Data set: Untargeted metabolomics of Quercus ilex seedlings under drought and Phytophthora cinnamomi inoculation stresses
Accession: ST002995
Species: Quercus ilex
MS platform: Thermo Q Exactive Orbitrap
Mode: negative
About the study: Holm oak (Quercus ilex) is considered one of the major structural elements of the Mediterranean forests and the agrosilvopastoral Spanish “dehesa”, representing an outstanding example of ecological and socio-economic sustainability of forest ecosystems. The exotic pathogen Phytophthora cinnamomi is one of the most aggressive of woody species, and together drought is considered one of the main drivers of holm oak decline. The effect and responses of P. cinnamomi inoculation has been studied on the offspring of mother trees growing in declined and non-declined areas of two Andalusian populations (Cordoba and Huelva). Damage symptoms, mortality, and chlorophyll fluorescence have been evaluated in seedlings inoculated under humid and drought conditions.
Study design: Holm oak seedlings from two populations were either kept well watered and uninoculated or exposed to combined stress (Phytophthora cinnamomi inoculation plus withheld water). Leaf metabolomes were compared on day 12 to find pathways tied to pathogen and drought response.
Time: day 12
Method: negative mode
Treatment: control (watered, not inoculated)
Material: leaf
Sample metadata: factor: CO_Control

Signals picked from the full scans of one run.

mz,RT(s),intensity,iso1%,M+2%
509.2387,450,2.4e6,32,7
611.3066,450,9.1e5,30,-
389.0802,450,8.1e5,-,-
321.0927,450,5.1e6,12,-
567.2437,450,2.8e6,36,-
605.2213,450,2.0e6,30,-
407.3012,450,1.8e6,27,-
597.2912,450,1.4e6,40,-
305.0768,450,1.2e6,-,-
469.2286,450,1.1e6,20,-
315.0759,450,8.4e5,-,-
283.0949,451,1.1e6,-,-
130.9440,451,9.1e6,-,-
411.0693,451,2.3e6,19,-
297.0764,451,1.2e6,24,-
655.3330,451,5.6e6,39,10
479.1555,451,2.9e6,24,-
593.1297,451,1.3e6,36,-
78.9589,452,2.3e6,-,-
569.3538,452,2.2e6,28,9
507.2231,452,2.1e6,-,-
89.0243,452,1.4e6,-,-
505.2078,452,1.3e6,32,-
228.1603,452,1.1e6,-,-
130.9440,452,8.9e6,-,-
553.2654,452,9.3e5,32,-
477.2338,453,1.1e6,23,-
559.2754,453,1.3e6,32,-
645.2737,454,2.0e6,34,-
589.2107,454,3.1e6,30,9
527.2107,454,9.4e5,24,-
465.1763,454,8.4e5,27,-
607.2372,454,8.1e5,35,-
539.2500,455,3.1e6,26,5
459.2234,455,2.1e6,26,-
611.3067,455,1.8e6,38,-
463.2551,455,1.2e6,28,-
569.2601,455,1.6e6,39,-
573.2161,455,9.4e5,-,-
505.2289,456,6.3e6,25,-
405.2854,456,3.0e6,25,-
749.1330,456,1.8e6,38,-
711.3955,456,1.4e6,35,15
473.2729,456,9.6e5,-,-
755.1612,456,2.8e6,40,17
613.1919,456,4.6e6,34,9
301.0714,457,1.8e6,21,-
529.2263,457,8.8e5,-,-
553.2285,457,8.4e5,33,-
501.1612,457,8.3e5,25,-
130.9440,457,9.3e6,-,-
415.0644,457,2.2e6,19,-
447.2224,457,1.7e6,25,-
479.2132,457,1.6e6,28,-
513.2312,457,1.3e6,33,-
599.2341,457,5.8e6,32,6
667.2216,457,1.2e6,26,-
561.2159,458,4.8e6,24,6
545.2001,458,1.0e6,-,-
477.2128,458,9.6e5,33,-
507.2440,458,4.8e6,24,-
675.2286,458,1.8e6,37,11
461.2028,459,3.2e6,23,-
857.4536,459,1.2e6,52,20
267.1235,459,1.7e6,16,-
517.2438,459,9.9e5,31,-
405.2126,459,9.0e5,22,-
525.1968,459,8.4e5,23,-
469.2287,459,2.0e6,24,-
709.3799,459,1.9e6,44,-
567.3380,459,1.2e6,36,-
539.2131,460,8.4e5,34,-
112.9815,460,2.9e6,-,-
113.9887,461,8.5e6,-,-
567.2077,461,2.4e6,26,-
635.1401,461,2.0e6,32,-
711.3955,461,5.3e6,44,12
779.3833,461,1.3e6,43,14
577.2105,461,8.3e5,-,-
443.1532,462,4.8e6,22,-
509.2230,462,3.8e6,22,-
575.2495,462,3.0e6,39,-
130.9440,462,9.7e6,-,-
637.2109,462,4.1e6,30,6
400.9332,462,1.4e6,16,41
483.2233,462,1.1e6,29,-
398.9361,462,1.1e6,19,-
112.9819,463,2.5e6,-,-
511.2151,463,1.8e6,27,-
563.2342,463,1.6e6,33,-
461.2390,463,2.9e6,26,-
477.1763,463,1.3e6,-,-
637.3414,463,1.1e6,30,-
529.2263,463,9.3e5,26,-
569.3537,464,3.3e6,33,8
443.2284,464,3.0e6,29,-
613.1918,464,1.8e6,32,-
551.2490,464,1.1e6,32,-
645.2735,464,1.0e6,29,-
577.2860,464,5.2e6,34,6
301.1653,464,9.4e5,17,-
323.0744,464,8.7e5,14,-
209.0817,465,2.5e6,14,-
551.1741,465,2.0e6,34,-
523.2389,465,5.1e6,28,5
477.2332,465,1.3e6,28,-
112.9815,466,2.8e6,-,-
755.1613,466,1.7e6,48,21
591.2263,466,1.1e6,29,-
495.1870,466,4.9e6,30,6
405.2854,466,2.8e6,23,-
315.1811,466,1.9e6,18,-
383.1684,466,1.4e6,17,-
609.1798,466,8.9e5,31,-
112.9822,467,2.4e6,-,-
473.2729,467,1.8e6,24,-
503.2497,467,8.0e5,28,-
549.2545,467,1.5e6,32,-
113.9887,467,8.6e6,-,-
269.1757,467,3.8e6,15,-
637.2110,467,2.3e6,39,8
563.2344,467,8.2e5,29,-
361.1865,468,7.3e6,17,3
173.1181,468,5.6e6,9,-
507.2440,468,1.8e6,27,-
537.2340,468,1.5e6,36,-
429.1738,468,1.3e6,24,-
497.2155,468,7.9e5,28,-
117.9285,469,2.7e6,-,-
241.1056,469,1.0e6,-,-
615.3017,469,5.5e6,34,9
513.2316,469,3.7e6,26,-
841.4588,469,1.1e6,55,15
683.2891,469,9.3e5,30,-
539.2495,470,9.7e5,30,-
461.2391,470,9.5e6,26,-
529.2261,470,3.5e6,25,-
415.2330,470,1.3e6,22,-
215.1286,470,1.1e6,-,-
659.2703,470,9.6e5,33,-
477.2127,470,8.0e5,28,-
601.3226,470,1.9e6,35,-
597.2914,470,8.3e5,32,-
755.1612,471,9.5e5,38,-
631.2027,471,1.7e6,39,-
469.2286,471,1.7e6,19,-
115.9205,472,3.6e6,-,-
483.1867,472,1.7e6,27,-
521.3316,472,9.3e5,-,-
567.3381,472,3.8e6,29,-
635.3274,472,1.1e6,25,-
739.1664,472,7.6e6,42,12
853.1595,472,1.1e6,52,17
113.0248,473,8.0e5,-,-
495.1869,473,1.1e6,27,-
603.3383,473,8.4e5,40,-
78.9589,474,2.1e6,-,-
481.1711,474,9.1e5,32,-
633.2549,475,8.0e5,36,-
587.2493,475,1.1e6,31,-
221.9466,476,2.6e6,6,-
517.2283,477,2.7e6,28,-
78.9589,477,2.2e6,-,-
681.3848,477,1.1e6,42,-
615.3017,477,4.4e6,-,-
481.2287,477,3.2e6,26,-
677.1504,477,2.7e6,36,9
613.1921,477,2.0e6,39,-
791.1434,477,1.0e6,48,-
695.4006,478,5.9e6,37,11
763.3882,478,2.8e6,53,13
571.2755,478,1.7e6,29,-
769.1767,478,1.6e6,45,15
507.2439,478,1.2e6,27,-
513.2311,478,2.6e6,26,-
577.2862,478,6.9e6,29,6
407.3011,478,5.8e6,24,-
475.2886,478,2.7e6,25,-
89.0243,479,1.2e6,-,-
645.2742,479,1.1e6,38,-
635.3260,479,9.3e5,29,-
567.3381,479,3.1e6,32,-
78.9589,479,2.0e6,-,-
557.2598,479,1.3e6,35,-
607.2756,479,1.2e6,42,-
521.3320,479,9.0e5,32,-
463.2549,479,8.4e5,28,-
739.1664,480,7.5e6,45,14
577.2646,480,5.0e6,34,5
853.1593,480,1.4e6,43,17
601.2498,480,1.1e6,33,-
479.1556,480,8.0e6,25,5
579.2801,481,7.9e5,32,-
193.0867,482,1.5e6,15,-
483.2443,482,1.2e6,22,-
575.2491,482,9.9e5,39,-
305.0815,482,8.4e5,21,77
78.9589,482,2.3e6,-,-
637.3220,482,1.3e6,30,-
797.1718,483,2.8e6,44,13
